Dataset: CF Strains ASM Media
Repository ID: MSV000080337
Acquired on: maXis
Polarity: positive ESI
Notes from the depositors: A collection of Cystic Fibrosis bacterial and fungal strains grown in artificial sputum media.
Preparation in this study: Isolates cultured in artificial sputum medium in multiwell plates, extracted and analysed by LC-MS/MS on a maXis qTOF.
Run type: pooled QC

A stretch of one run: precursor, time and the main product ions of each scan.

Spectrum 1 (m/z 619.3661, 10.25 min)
122.9926=17 / 204.0537=19 / 243.2542=20 / 248.9734=20 / 264.2694=100 / 265.2685=30 /
280.2645=18 / 283.2843=25 / 331.9531=31 / 340.3492=21 / 350.9370=19 / 393.9681=49 /
396.9708=20 / 455.9902=26 / 475.9905=31 / 477.9824=21 / 515.3166=19 / 540.0018=60 /
541.8611=19 / 558.0170=29 / 573.3859=22 / 619.3629=31

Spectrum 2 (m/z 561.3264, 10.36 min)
99.0794=4 / 195.0931=4 / 249.2275=4 / 274.8466=4 / 281.2908=17 / 282.2805=62 /
283.2779=7 / 292.2776=4 / 299.3062=13 / 302.8420=4 / 309.3247=21 / 310.3104=100 /
310.3646=6 / 311.3119=4 / 327.3349=27 / 515.3181=11 / 559.3843=12 / 559.5184=18 /
561.3206=24

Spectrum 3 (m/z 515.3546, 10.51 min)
81.0754=17 / 93.0732=14 / 111.0220=14 / 151.1114=14 / 159.1348=12 / 174.0166=11 /
256.3100=12 / 284.2991=12 / 286.9801=15 / 303.1951=12 / 318.7905=12 / 337.4109=11 /
381.7976=12 / 386.8145=16 / 401.3675=12 / 465.4434=15 / 469.3208=17 / 471.3244=21 /
471.8035=11 / 508.6714=14 / 513.4105=28 / 515.3506=100

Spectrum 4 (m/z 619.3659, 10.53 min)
124.0751=18 / 159.0368=19 / 175.0379=19 / 209.0876=17 / 250.1508=17 / 264.2680=100 /
265.9395=16 / 269.9417=16 / 282.2808=37 / 340.3584=16 / 357.0930=17 / 393.9839=23 /
415.9860=23 / 437.7224=17 / 475.9859=18 / 477.9865=19 / 540.0120=83 / 558.0207=20 /
559.5148=31 / 616.5772=27 / 617.5098=24 / 619.3691=91

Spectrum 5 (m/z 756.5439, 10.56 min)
87.0449=9 / 146.9840=21 / 164.0034=11 / 184.0741=100 / 185.0784=24 / 215.1497=9 /
229.1532=11 / 288.9969=11 / 340.2937=11 / 341.2001=10 / 353.7986=12 / 443.1078=10 /
449.1412=9 / 528.8489=9 / 573.4843=15 / 589.2465=9 / 593.5101=10 / 615.4978=10 /
619.0537=9 / 669.9688=11 / 734.4701=10 / 756.5443=11

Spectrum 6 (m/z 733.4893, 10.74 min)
115.0775=13 / 117.0940=13 / 157.1224=14 / 184.0743=100 / 185.0742=17 / 206.1346=18 /
215.1669=18 / 225.0404=14 / 235.1562=14 / 341.3214=15 / 405.2473=14 / 408.2983=14 /
588.8753=13 / 589.5223=24 / 591.5342=19 / 615.4885=16 / 616.4858=19 / 617.5011=27 /
721.5499=14 / 730.5176=17 / 730.9937=33 / 731.5938=13

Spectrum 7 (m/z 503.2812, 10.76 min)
113.1349=16 / 127.0646=14 / 149.1338=14 / 150.1283=11 / 187.1138=12 / 193.1934=17 /
195.1768=20 / 224.1619=10 / 270.9654=11 / 271.0014=14 / 399.2384=23 / 399.2717=11 /
400.2335=10 / 421.9067=14 / 448.2453=13 / 457.2835=13 / 458.2787=12 / 473.1995=12 /
500.4870=15 / 501.4035=15 / 501.4747=12 / 503.2860=100

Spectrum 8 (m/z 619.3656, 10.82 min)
169.1996=26 / 242.2760=26 / 242.8426=26 / 264.2711=78 / 265.2764=22 / 282.2798=37 /
282.7299=21 / 369.1241=23 / 381.3185=30 / 424.9342=23 / 479.0079=22 / 505.2038=30 /
540.0685=28 / 558.5970=23 / 559.5424=29 / 560.5720=28 / 567.3414=29 / 604.6111=35 /
615.9341=22 / 616.5510=28 / 617.4088=38 / 619.3720=100

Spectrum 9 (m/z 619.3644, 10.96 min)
142.8413=26 / 149.0244=22 / 200.1229=23 / 214.2528=25 / 245.1458=26 / 250.2480=23 /
264.2709=61 / 282.2787=23 / 290.9367=24 / 291.9344=29 / 331.9702=25 / 362.3043=31 /
415.9713=24 / 475.9909=22 / 540.0139=75 / 556.9570=23 / 558.0239=34 / 558.9008=24 /
563.3365=22 / 616.5633=23 / 617.4512=25 / 619.3615=100

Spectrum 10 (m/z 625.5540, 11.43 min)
111.1185=29 / 114.0565=20 / 115.0912=28 / 116.0796=16 / 141.0724=23 / 148.0871=18 /
159.0792=20 / 203.0303=16 / 230.1208=16 / 264.2686=100 / 267.9407=16 / 282.2775=26 /
351.3039=17 / 369.3080=43 / 371.3255=22 / 393.9711=16 / 421.1316=17 / 451.4372=19 /
456.9998=16 / 622.0284=72 / 623.0247=26 / 624.0384=20

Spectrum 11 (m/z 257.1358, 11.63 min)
52.9459=11 / 93.0693=13 / 104.0518=13 / 118.0659=23 / 130.0621=14 / 131.0956=10 /
133.0531=12 / 146.0604=49 / 147.0690=51 / 157.0951=14 / 159.0771=13 / 172.0762=10 /
173.0188=11 / 175.0629=100 / 176.0735=16 / 186.0574=35 / 186.0871=11 / 188.0689=21 /
190.0892=9 / 191.0276=10 / 202.0850=11 / 212.1022=11

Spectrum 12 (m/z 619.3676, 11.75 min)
129.9580=22 / 140.9189=20 / 157.1028=23 / 162.9998=21 / 184.8880=19 / 255.1499=22 /
264.2690=87 / 265.2888=23 / 280.2582=21 / 286.9829=21 / 289.3593=20 / 331.9562=23 /
334.9619=19 / 341.1973=22 / 416.9649=22 / 417.0091=26 / 540.0035=47 / 563.1865=22 /
573.3542=35 / 616.6045=21 / 617.5427=19 / 619.3654=100

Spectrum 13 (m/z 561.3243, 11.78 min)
103.0136=25 / 109.1033=18 / 125.0535=18 / 162.9970=16 / 171.1439=14 / 176.0704=22 /
252.2650=16 / 277.0721=20 / 282.2785=21 / 293.1005=17 / 308.3183=21 / 309.3278=20 /
310.3090=26 / 360.8292=15 / 393.1973=15 / 508.3661=17 / 513.5154=15 / 515.3174=49 /
559.3775=83 / 559.4381=15 / 559.5085=52 / 561.3230=100

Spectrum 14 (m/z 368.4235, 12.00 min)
140.0822=12 / 174.0557=15 / 184.8877=8 / 215.9875=6 / 237.0990=14 / 267.1435=10 /
282.2847=10 / 324.3297=18 / 324.8197=7 / 325.3394=12 / 366.2642=7 / 368.4203=100

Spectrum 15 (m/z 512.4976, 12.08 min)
107.9726=58 / 133.0832=69 / 159.9684=77 / 206.8953=72 / 256.2640=91 / 258.9261=67 /
266.8546=58 / 278.9102=55 / 309.1986=57 / 379.8052=56 / 408.7901=71 / 426.7975=59 /
456.2047=52 / 469.3813=62 / 471.8119=69 / 479.3461=53 / 489.8079=87 / 507.2151=62 /
507.8126=56 / 508.2144=58 / 510.3101=100 / 510.3310=66

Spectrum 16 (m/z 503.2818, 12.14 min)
197.1142=10 / 266.1439=11 / 277.0755=9 / 297.1165=7 / 357.1946=9 / 367.2732=8 /
373.1672=7 / 385.0062=9 / 385.1428=10 / 398.0170=6 / 399.2307=20 / 411.2665=10 /
413.6663=7 / 443.3300=8 / 457.2797=23 / 473.1427=7 / 497.9813=8 / 500.4019=6 /
501.1848=11 / 501.3672=8 / 501.4073=10 / 503.2772=100

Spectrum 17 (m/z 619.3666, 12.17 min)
81.0737=36 / 99.9977=26 / 206.8919=23 / 224.9781=22 / 264.2688=72 / 265.2745=25 /
276.8839=23 / 279.2340=24 / 282.1414=21 / 282.2852=21 / 283.2779=21 / 284.8424=25 /
285.9473=22 / 335.2601=22 / 393.9549=22 / 413.9699=23 / 415.9958=24 / 515.3105=51 /
539.9974=69 / 588.3890=25 / 616.5826=25 / 619.3689=100

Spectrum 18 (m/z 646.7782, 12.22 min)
137.0724=13 / 156.9634=10 / 157.1228=11 / 175.1357=13 / 203.1323=10 / 206.1423=14 /
216.1458=12 / 229.1208=11 / 244.1638=16 / 264.2680=100 / 265.2727=14 / 282.2774=19 /
283.2815=11 / 312.7818=10 / 349.2973=10 / 351.2281=12 / 476.3531=12 / 545.4587=13 /
564.9997=11 / 631.6282=13 / 644.4761=18 / 644.6225=12

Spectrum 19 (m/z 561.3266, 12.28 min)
257.0044=10 / 282.2802=13 / 285.1748=14 / 299.3345=12 / 301.2049=14 / 309.3249=11 /
310.3046=12 / 355.2367=13 / 363.2012=12 / 379.2016=10 / 457.2784=14 / 458.2753=12 /
485.4504=11 / 493.0041=14 / 497.0155=12 / 515.3128=13 / 532.8257=12 / 558.3098=14 /
558.5776=12 / 559.3842=76 / 559.5146=34 / 561.3231=100

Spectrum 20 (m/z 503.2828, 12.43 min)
125.0225=13 / 133.1039=10 / 184.9772=12 / 194.0979=11 / 197.9833=13 / 210.9027=15 /
275.1138=10 / 326.8870=16 / 341.1898=9 / 348.9887=13 / 371.1581=10 / 380.1814=9 /
391.2097=10 / 392.1224=9 / 411.2606=11 / 457.2836=16 / 458.2676=14 / 500.5172=9 /
501.1363=9 / 501.1897=15 / 501.5219=9 / 503.2855=100

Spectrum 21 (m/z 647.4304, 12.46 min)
90.9833=20 / 170.9699=10 / 216.9295=13 / 242.2819=12 / 243.2141=11 / 252.2689=13 /
252.9920=11 / 262.2475=17 / 264.2700=100 / 264.8356=13 / 265.2759=25 / 274.9985=14 /
282.2743=21 / 313.2071=13 / 500.6959=14 / 573.3697=12 / 587.5529=11 / 588.5556=11 /
602.4068=15 / 630.7125=12 / 643.9005=10 / 647.4343=36

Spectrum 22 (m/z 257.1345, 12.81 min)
90.9792=12 / 104.0531=9 / 110.0708=9 / 118.0627=10 / 129.0573=13 / 130.0741=16 /
134.0594=10 / 135.0925=8 / 146.0609=33 / 147.0707=33 / 159.0567=14 / 175.0625=100 /
175.8935=6 / 176.0728=8 / 183.0702=13 / 186.0530=22 / 186.0868=8 / 187.0589=7 /
188.0687=30 / 189.0707=9 / 203.1457=10 / 216.1041=10

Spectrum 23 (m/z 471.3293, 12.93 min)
80.9610=13 / 107.9830=11 / 163.0023=11 / 221.1423=15 / 226.8951=9 / 236.1237=20 /
238.0706=15 / 252.9730=18 / 275.1929=14 / 284.2623=10 / 303.1813=13 / 308.8913=12 /
324.7592=10 / 341.8069=10 / 363.1783=15 / 387.2487=10 / 414.0792=9 / 427.2600=8 /
428.3084=8 / 445.3208=8 / 469.3586=19 / 471.3275=100

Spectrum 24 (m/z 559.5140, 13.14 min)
157.0201=12 / 216.9289=15 / 225.0580=14 / 242.8508=12 / 252.9691=20 / 256.2616=19 /
256.9430=13 / 265.0969=14 / 279.0141=14 / 294.9031=19 / 302.8587=15 / 311.3058=13 /
357.2014=14 / 411.2795=16 / 424.8790=19 / 428.2249=13 / 457.2601=13 / 469.3271=13 /
487.3251=17 / 515.3180=28 / 557.4487=12 / 559.5184=100

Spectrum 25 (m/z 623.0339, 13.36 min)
115.0882=24 / 171.9535=24 / 208.9705=20 / 281.8839=25 / 292.9268=22 / 300.9180=22 /
307.8924=28 / 351.9563=22 / 362.0270=24 / 367.1967=21 / 401.2435=22 / 407.7401=24 /
455.9953=25 / 477.9852=52 / 478.0453=30 / 522.7411=23 / 540.0037=85 / 558.0134=49 /
558.0831=21 / 565.5701=22 / 613.9208=22 / 623.0292=100
